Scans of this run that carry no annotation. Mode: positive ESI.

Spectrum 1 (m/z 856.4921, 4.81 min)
ions <- data.frame(mz_array = c(250.1067, 379.3012, 380.2992, 504.3124, 505.3145, 506.3157, 507.2943, 507.3252, 522.3238, 523.3281, 524.3180, 526.3035, 540.3342, 541.3401, 542.2592, 543.2562, 544.2978, 558.3502, 559.3538, 562.3132, 563.3252, 578.2893, 579.2791, 580.3282, 581.3286, 582.3336, 596.2941, 597.3007, 598.2975),
  intensity_array = c(3, 7, 2, 100, 32, 10, 2, 3, 56, 16, 6, 3, 12, 5, 7, 2, 3, 7, 2, 8, 3, 5, 3, 34, 11, 2, 19, 8, 2))

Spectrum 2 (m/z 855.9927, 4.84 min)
ions <- data.frame(mz_array = c(379.2973, 504.3131, 505.3153, 506.3199, 507.3229, 522.3228, 523.2443, 523.3257, 524.3337, 526.3040, 540.3334, 541.3428, 542.2618, 544.2911, 558.3488, 559.3568, 562.3184, 563.3204, 578.2896, 580.3261, 581.3322, 582.3264, 594.2752, 596.2932, 597.3036, 598.2868),
  intensity_array = c(8, 100, 35, 9, 4, 62, 2, 17, 6, 3, 16, 5, 7, 4, 5, 2, 9, 4, 5, 34, 11, 3, 3, 24, 9, 2))

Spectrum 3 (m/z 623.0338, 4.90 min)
ions <- data.frame(mz_array = c(125.9936, 204.9735, 245.9398, 269.9367, 274.9344, 287.9482, 289.9446, 290.9261, 291.9392, 309.9539, 329.9579, 331.9536, 333.9537, 349.9708, 351.9607, 353.9543, 373.9668, 393.9705, 395.9664, 413.9782, 415.9744, 455.9881, 457.9858, 475.9943, 477.9905, 478.9883, 540.0065, 541.0112, 558.0190, 623.0312),
  intensity_array = c(5, 3, 4, 5, 4, 4, 7, 3, 4, 3, 4, 11, 4, 3, 9, 5, 5, 21, 5, 14, 16, 20, 8, 21, 39, 6, 100, 10, 34, 94))

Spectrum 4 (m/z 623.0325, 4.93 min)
ions <- data.frame(mz_array = c(204.9728, 245.9385, 247.9310, 267.9408, 269.9391, 287.9468, 289.9433, 290.9244, 291.9409, 309.9571, 311.9495, 329.9566, 331.9543, 333.9537, 351.9613, 352.9442, 353.9567, 373.9650, 391.9752, 393.9706, 395.9666, 413.9760, 415.9696, 416.9653, 455.9882, 457.9807, 475.9922, 477.9882, 478.9809, 540.0072, 541.0123, 558.0178, 559.0272, 623.0319),
  intensity_array = c(3, 3, 4, 3, 3, 5, 7, 3, 5, 4, 3, 5, 13, 4, 10, 4, 6, 5, 4, 19, 3, 15, 12, 4, 22, 8, 22, 35, 5, 100, 9, 31, 6, 97))

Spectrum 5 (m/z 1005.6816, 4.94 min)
ions <- data.frame(mz_array = c(126.0202, 379.2959, 430.3301, 448.3451, 504.3127, 505.3162, 506.3135, 520.3100, 522.3238, 523.3260, 524.3281, 540.3339, 541.3349, 558.3259, 558.3536, 562.3219, 580.3275, 596.2966, 597.3034),
  intensity_array = c(2, 7, 4, 3, 100, 32, 8, 2, 56, 19, 5, 12, 3, 3, 2, 2, 7, 7, 2))

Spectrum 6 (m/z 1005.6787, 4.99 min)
ions <- data.frame(mz_array = c(258.1025, 290.1411, 379.2977, 380.2944, 395.2950, 412.3200, 413.3094, 428.2982, 430.3426, 431.3250, 446.3228, 448.3354, 449.3514, 470.3209, 502.2990, 504.1937, 504.3093, 505.3152, 506.3170, 520.3171, 522.3246, 523.2731, 523.3315, 524.2703, 524.3358, 538.3068, 540.3387, 541.3256, 542.3125, 558.3389, 559.3051, 562.3367, 563.3220, 580.3239, 581.3267, 596.3058),
  intensity_array = c(3, 3, 11, 3, 3, 5, 5, 3, 6, 3, 3, 10, 3, 3, 3, 3, 100, 26, 12, 4, 56, 3, 23, 3, 5, 4, 13, 4, 5, 3, 3, 8, 5, 8, 3, 5))

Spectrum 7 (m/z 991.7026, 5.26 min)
ions <- data.frame(mz_array = c(379.3003, 381.3144, 396.3244, 397.3275, 414.3348, 415.3365, 432.3448, 504.3132, 506.3281, 507.3319, 508.3297, 522.3199, 524.3396, 525.3443),
  intensity_array = c(3, 3, 18, 6, 17, 4, 2, 3, 100, 33, 9, 4, 8, 2))

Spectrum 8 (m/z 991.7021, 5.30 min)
ions <- data.frame(mz_array = c(175.1529, 201.1625, 356.1833, 379.2920, 381.3065, 396.3271, 397.3242, 414.3354, 415.3416, 459.3395, 472.3414, 473.3439, 504.3098, 505.3145, 506.3286, 507.3311, 508.2607, 508.3341, 509.3270, 522.3210, 523.3281, 524.3387),
  intensity_array = c(2, 2, 3, 3, 3, 15, 5, 10, 4, 2, 6, 3, 17, 5, 100, 36, 2, 8, 3, 7, 2, 7))

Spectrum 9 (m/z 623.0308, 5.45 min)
ions <- data.frame(mz_array = c(247.9373, 267.9414, 269.9368, 287.9449, 289.9411, 290.9276, 291.9357, 311.9483, 331.9515, 333.9439, 351.9619, 353.9482, 371.9650, 373.9635, 393.9696, 395.9670, 413.9774, 415.9713, 455.9889, 457.9821, 475.9912, 477.9899, 540.0063, 541.0096, 558.0156, 559.0173, 580.3031, 598.3033, 623.0317),
  intensity_array = c(4, 4, 4, 5, 8, 4, 4, 4, 10, 5, 10, 5, 4, 6, 26, 5, 14, 14, 21, 6, 22, 44, 100, 12, 34, 4, 6, 7, 99))

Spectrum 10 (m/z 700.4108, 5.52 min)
ions <- data.frame(mz_array = c(109.1040, 126.0221, 145.0829, 145.1018, 159.1201, 173.1343, 175.1545, 184.0732, 189.1212, 199.1456, 227.1770, 241.1906, 250.1142, 251.1751, 253.1959, 255.2135, 269.1852, 281.2270, 283.2480, 290.1426, 337.2386, 351.2227, 351.3036, 356.1931, 365.2028, 379.2296, 379.3011, 380.2660, 380.2994, 410.2398, 504.1639, 504.3127, 505.3141, 506.2678, 506.3217, 520.3019),
  intensity_array = c(6, 14, 5, 14, 5, 6, 4, 7, 4, 3, 10, 6, 16, 4, 10, 10, 6, 4, 5, 4, 4, 4, 3, 3, 4, 6, 27, 4, 13, 4, 4, 100, 24, 5, 14, 3))

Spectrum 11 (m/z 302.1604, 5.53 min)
ions <- data.frame(mz_array = c(95.0762, 95.0917, 105.0741, 107.0820, 109.1068, 119.0798, 145.1024, 147.1193, 149.1271, 159.1206, 161.1261, 163.1476, 173.1338, 175.1485, 176.1505, 181.9833, 185.1310, 187.1391, 189.1578, 190.1640, 199.1486, 199.9944, 201.1622, 202.1674, 203.1534, 213.1634, 215.1789, 218.0050, 227.1783, 243.2092, 255.2021, 259.1678, 283.1912, 283.2403, 284.2441, 285.2505),
  intensity_array = c(4, 3, 3, 3, 5, 3, 6, 8, 4, 5, 3, 4, 18, 11, 5, 4, 6, 9, 3, 3, 4, 8, 24, 4, 3, 6, 10, 3, 6, 3, 4, 3, 6, 100, 21, 3))

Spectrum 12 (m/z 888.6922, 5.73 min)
ions <- data.frame(mz_array = c(257.1872, 349.2844, 365.2854, 367.2981, 368.3018, 369.3009, 379.2954, 381.3145, 382.3188, 383.2943, 384.2972, 385.3080, 386.3132, 387.3129, 397.3086, 398.3127, 399.3174, 400.3297, 403.3208, 413.3035, 415.3186, 416.3236, 417.3329, 418.3347, 436.3402, 437.2316, 437.3439, 438.3569, 439.2617, 439.3590, 441.2960, 442.3001, 468.3658, 469.3699, 471.3051, 473.3211),
  intensity_array = c(4, 6, 5, 68, 20, 4, 3, 11, 4, 33, 8, 84, 24, 3, 100, 30, 12, 4, 11, 4, 99, 31, 9, 3, 21, 3, 6, 25, 5, 4, 25, 7, 38, 13, 6, 12))

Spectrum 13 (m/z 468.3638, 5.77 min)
ions <- data.frame(mz_array = c(104.1066, 119.0889, 121.1019, 124.9937, 131.0848, 133.1009, 135.1202, 145.1004, 147.1184, 149.1369, 151.1120, 157.1057, 159.1203, 161.1162, 161.1362, 171.1184, 184.0728, 199.1457, 201.1591, 213.1649, 227.1792, 241.1900, 253.1970, 255.2089, 287.1979, 301.2169, 303.2356, 379.3006, 395.2910, 396.3020, 397.3086, 398.3089, 399.3180, 413.2990, 414.3047, 415.3203),
  intensity_array = c(14, 6, 4, 4, 5, 5, 4, 12, 12, 4, 4, 4, 13, 4, 7, 5, 36, 5, 5, 17, 11, 5, 8, 4, 10, 4, 7, 5, 12, 4, 100, 26, 7, 25, 10, 16))

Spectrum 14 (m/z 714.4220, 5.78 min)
ions <- data.frame(mz_array = c(126.0218, 145.1035, 159.1152, 161.1318, 171.1206, 184.0764, 185.1333, 199.1536, 201.1651, 213.1647, 215.1824, 227.1823, 241.1972, 250.1166, 253.1951, 269.2073, 291.1279, 335.2146, 337.1726, 337.2445, 361.2897, 365.2174, 379.2960, 380.3102, 381.3155, 397.2982, 403.2110, 403.2427, 410.2264, 443.3137, 473.3165, 474.3330, 504.3094, 505.3150, 506.3095, 521.2989),
  intensity_array = c(11, 14, 8, 4, 5, 11, 4, 4, 4, 8, 5, 5, 7, 10, 11, 6, 4, 5, 4, 6, 4, 8, 35, 9, 6, 5, 4, 4, 4, 8, 4, 4, 100, 43, 19, 4))

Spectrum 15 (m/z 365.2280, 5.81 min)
ions <- data.frame(mz_array = c(107.0712, 109.1022, 111.0740, 117.0758, 121.1031, 133.0942, 135.0834, 137.9783, 141.0775, 143.0876, 145.0280, 147.1213, 159.1215, 161.1359, 162.1256, 169.0986, 177.1190, 184.0644, 185.1309, 197.1362, 205.0930, 213.1404, 215.1913, 237.0951, 237.1349, 239.1817, 253.1900, 255.0907, 279.2014, 280.1967, 343.1731, 363.2031, 365.2274),
  intensity_array = c(6, 9, 6, 6, 10, 6, 10, 5, 6, 5, 7, 18, 6, 10, 8, 6, 5, 9, 8, 7, 6, 11, 5, 5, 6, 8, 14, 6, 7, 8, 8, 9, 100))

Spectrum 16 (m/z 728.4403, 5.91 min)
ions <- data.frame(mz_array = c(126.0214, 145.1021, 159.1165, 171.1103, 173.1308, 184.0737, 199.1476, 201.1665, 213.1621, 227.1789, 241.1930, 250.1106, 251.1806, 253.1936, 255.2124, 269.1908, 281.2238, 351.3028, 361.2880, 379.2992, 380.3014, 394.2057, 396.2159, 502.2919, 504.1947, 504.3126, 505.3163, 506.3146, 507.3270),
  intensity_array = c(6, 7, 6, 2, 3, 2, 2, 4, 4, 5, 5, 10, 2, 8, 4, 3, 5, 3, 2, 31, 9, 3, 2, 3, 4, 100, 32, 10, 3))

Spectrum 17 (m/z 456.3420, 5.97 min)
ions <- data.frame(mz_array = c(109.0612, 109.0999, 121.0685, 121.1004, 135.0831, 144.1347, 145.1059, 151.1501, 153.1243, 157.9433, 166.0523, 169.1048, 171.0752, 184.0754, 185.0852, 185.1359, 189.1124, 190.0643, 191.1840, 215.1405, 217.1895, 243.0292, 249.1951, 253.1831, 306.1663, 307.2447, 313.2574, 356.3057, 381.3126, 454.1645, 454.2050, 454.3282, 456.3432),
  intensity_array = c(1, 2, 1, 1, 1, 1, 1, 1, 1, 1, 1, 1, 1, 1, 1, 1, 1, 1, 1, 1, 1, 1, 1, 1, 1, 1, 1, 1, 1, 1, 1, 18, 100))

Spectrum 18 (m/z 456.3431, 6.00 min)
ions <- data.frame(mz_array = c(145.0997, 454.1964, 454.3282, 456.3430),
  intensity_array = c(3, 3, 100, 64))

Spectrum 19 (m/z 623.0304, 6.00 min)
ions <- data.frame(mz_array = c(125.9921, 184.0774, 268.9908, 269.9400, 274.9280, 287.9479, 289.9431, 290.9268, 291.9403, 329.9565, 331.9507, 333.9544, 349.9661, 351.9584, 352.9416, 353.9562, 354.9410, 371.9674, 373.9663, 391.9774, 393.9662, 395.9654, 411.9890, 413.9761, 415.9738, 455.9882, 457.9859, 475.9925, 477.9910, 478.9875, 495.9976, 540.0051, 541.0042, 558.0138, 559.0188, 623.0333),
  intensity_array = c(6, 6, 4, 5, 4, 7, 10, 5, 5, 5, 14, 6, 5, 9, 4, 5, 4, 4, 5, 4, 25, 9, 4, 16, 15, 22, 5, 29, 49, 5, 4, 100, 14, 29, 4, 90))

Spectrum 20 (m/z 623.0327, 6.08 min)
ions <- data.frame(mz_array = c(125.9938, 184.0735, 245.9346, 247.9325, 269.9380, 289.9389, 290.9263, 291.9379, 293.2050, 311.9477, 329.9472, 331.9517, 351.2171, 351.2486, 351.9594, 353.9618, 373.9698, 391.9771, 393.9685, 395.9629, 396.3226, 397.3109, 398.3145, 411.9822, 413.9782, 415.9706, 416.9578, 455.9880, 457.9790, 475.9879, 477.9866, 478.9654, 540.0065, 541.0065, 558.0158, 623.0309),
  intensity_array = c(5, 27, 4, 5, 4, 5, 7, 6, 4, 5, 5, 13, 7, 7, 12, 6, 4, 4, 28, 4, 5, 9, 5, 4, 18, 11, 4, 22, 6, 23, 40, 6, 100, 12, 39, 97))

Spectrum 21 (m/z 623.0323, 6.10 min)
ions <- data.frame(mz_array = c(184.0732, 245.9382, 269.9362, 287.9435, 289.9514, 290.9242, 291.9390, 293.2085, 321.2412, 329.9571, 331.9495, 351.2150, 351.2465, 351.9610, 352.9365, 353.9493, 354.9458, 371.9663, 393.9724, 395.9702, 396.3206, 397.3106, 413.9741, 415.9695, 416.9561, 455.9842, 457.9811, 475.9960, 477.9910, 478.9864, 494.0105, 540.0048, 541.0070, 558.0184, 559.0107, 623.0303),
  intensity_array = c(31, 4, 6, 5, 6, 4, 5, 5, 6, 4, 9, 6, 9, 12, 6, 6, 5, 4, 22, 4, 4, 10, 14, 14, 4, 22, 8, 24, 41, 9, 4, 99, 15, 31, 5, 100))

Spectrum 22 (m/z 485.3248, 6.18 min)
ions <- data.frame(mz_array = c(97.0999, 104.1088, 105.0707, 124.9967, 125.0777, 141.1309, 143.0846, 147.1192, 149.0613, 167.1008, 173.1238, 184.0414, 184.0752, 185.0790, 187.1465, 189.1088, 203.1506, 203.1834, 209.1644, 212.1077, 242.1155, 263.1865, 279.2188, 285.1158, 295.2315, 315.1912, 331.2402, 345.2384, 355.1991, 441.2881, 465.2083, 482.2861, 482.3624, 483.3056, 483.3632, 485.3208),
  intensity_array = c(4, 28, 3, 6, 6, 4, 3, 5, 5, 4, 4, 4, 68, 6, 4, 4, 4, 4, 4, 4, 4, 4, 3, 5, 4, 5, 3, 4, 3, 3, 4, 5, 5, 5, 5, 100))

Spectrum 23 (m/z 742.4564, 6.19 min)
ions <- data.frame(mz_array = c(126.0245, 159.1207, 161.1353, 171.1181, 184.0747, 185.1281, 203.1490, 225.1624, 239.1753, 253.1980, 255.2063, 261.1724, 343.2203, 361.2728, 377.2724, 378.2869, 379.2609, 379.2992, 381.2480, 381.3029, 395.2947, 396.2865, 409.3082, 413.2955, 421.2292, 443.3140, 445.2540, 447.2596, 455.3120, 502.2934, 503.3066, 504.3115, 505.3119, 506.3254, 520.2994, 522.3246),
  intensity_array = c(13, 17, 9, 12, 40, 9, 10, 9, 9, 20, 16, 9, 10, 9, 11, 9, 9, 15, 11, 9, 21, 18, 13, 15, 13, 18, 12, 13, 17, 10, 10, 100, 39, 36, 9, 9))

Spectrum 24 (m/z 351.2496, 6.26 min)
ions <- data.frame(mz_array = c(106.0751, 109.1020, 128.9649, 151.0754, 187.1009, 259.1533, 305.2251, 319.2276, 333.2347, 345.1933, 349.2276, 351.2463),
  intensity_array = c(5, 5, 5, 5, 5, 9, 5, 8, 7, 7, 13, 100))

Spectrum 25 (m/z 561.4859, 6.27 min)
ions <- data.frame(mz_array = c(95.0831, 107.0839, 109.1047, 121.1032, 131.0834, 135.1170, 145.1006, 149.1317, 151.1107, 159.1125, 165.1611, 175.1507, 184.0766, 185.1300, 187.1494, 195.1314, 199.1485, 201.1667, 209.1555, 223.1666, 253.1884, 255.2097, 273.1880, 293.2111, 293.2472, 307.2593, 335.2844, 379.3056, 419.3900, 432.3506, 433.4028, 463.3749, 505.3136, 543.4777, 559.3054, 561.4838),
  intensity_array = c(11, 17, 19, 17, 14, 19, 17, 11, 12, 14, 11, 16, 13, 18, 13, 15, 12, 12, 12, 12, 11, 12, 12, 21, 15, 20, 15, 17, 17, 13, 17, 16, 19, 18, 12, 100))

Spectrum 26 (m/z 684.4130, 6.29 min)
ions <- data.frame(mz_array = c(119.0893, 121.1031, 126.0221, 135.1203, 149.1319, 161.1359, 184.0701, 203.1807, 215.1718, 222.0854, 227.1807, 243.1900, 250.1111, 319.2228, 344.1942, 351.2501, 352.2155, 352.2543, 353.2580, 354.2707, 356.1886, 363.3052, 370.2140, 381.2085, 381.3122, 382.3309, 385.1981, 389.1956, 396.2164, 410.2360, 424.2595, 504.3206, 506.2629, 506.3258, 507.3272, 508.3335),
  intensity_array = c(7, 10, 8, 9, 8, 10, 29, 12, 10, 9, 11, 7, 19, 8, 10, 61, 9, 22, 18, 9, 8, 13, 11, 7, 27, 12, 9, 7, 10, 7, 9, 8, 17, 100, 31, 10))

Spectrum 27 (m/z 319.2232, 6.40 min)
ions <- data.frame(mz_array = c(96.0580, 105.0726, 121.0976, 131.0497, 145.0399, 147.0924, 184.0604, 224.0552, 283.2521, 289.1703, 307.1876, 319.2233),
  intensity_array = c(6, 6, 6, 5, 5, 5, 5, 5, 5, 5, 4, 100))

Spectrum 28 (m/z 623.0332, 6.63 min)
ions <- data.frame(mz_array = c(125.9943, 204.9720, 267.9443, 274.9292, 287.9443, 289.9423, 290.9241, 291.9355, 321.2421, 322.2407, 323.2509, 329.9583, 331.9499, 333.9439, 351.9542, 352.9495, 353.9526, 373.9598, 393.9722, 395.9553, 395.9800, 397.3080, 411.9792, 413.9771, 415.9781, 455.9890, 457.9690, 475.9925, 477.9892, 478.9904, 540.0067, 541.0057, 558.0197, 621.3537, 621.4008, 623.0328),
  intensity_array = c(4, 4, 4, 4, 8, 8, 5, 5, 29, 19, 3, 5, 12, 4, 8, 4, 6, 5, 22, 4, 4, 4, 4, 14, 19, 20, 5, 23, 35, 8, 98, 12, 36, 4, 5, 100))

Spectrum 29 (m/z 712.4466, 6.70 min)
ions <- data.frame(mz_array = c(126.0239, 135.1204, 145.1060, 147.1153, 149.1352, 161.1320, 163.1470, 175.1485, 184.0755, 187.1527, 201.1647, 215.1796, 217.1976, 229.1943, 243.2109, 245.1903, 250.1105, 255.2088, 257.2274, 264.1215, 271.2104, 283.2405, 344.1935, 363.3062, 370.2081, 381.3140, 382.3148, 396.2197, 398.2361, 410.2321, 412.2540, 424.2516, 504.3083, 506.3295, 507.3311, 508.3282),
  intensity_array = c(8, 5, 4, 4, 5, 4, 4, 6, 3, 3, 4, 6, 3, 6, 7, 3, 9, 5, 6, 3, 3, 4, 4, 3, 5, 20, 8, 6, 6, 3, 3, 5, 4, 100, 41, 11))

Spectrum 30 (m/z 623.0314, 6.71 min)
ions <- data.frame(mz_array = c(184.0771, 245.9423, 269.9361, 289.9425, 290.9221, 321.2383, 322.2076, 322.2450, 323.2491, 325.1990, 329.9606, 331.9484, 333.9526, 351.9585, 352.9434, 353.9578, 373.9644, 393.9691, 395.9678, 397.3096, 398.3134, 411.9862, 413.9758, 415.9709, 416.9612, 455.9876, 457.9842, 475.9947, 477.9902, 478.9834, 540.0074, 541.0044, 557.9395, 558.0173, 559.0249, 623.0326),
  intensity_array = c(6, 5, 6, 12, 5, 53, 5, 30, 6, 13, 5, 20, 5, 11, 5, 7, 6, 24, 5, 25, 14, 5, 14, 18, 4, 22, 9, 24, 44, 6, 100, 15, 5, 35, 5, 87))

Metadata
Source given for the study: animalia
MS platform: maXis
Preparation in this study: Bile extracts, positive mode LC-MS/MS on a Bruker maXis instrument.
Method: positive mode LC-MS/MS, maXis
Material: bile
Title: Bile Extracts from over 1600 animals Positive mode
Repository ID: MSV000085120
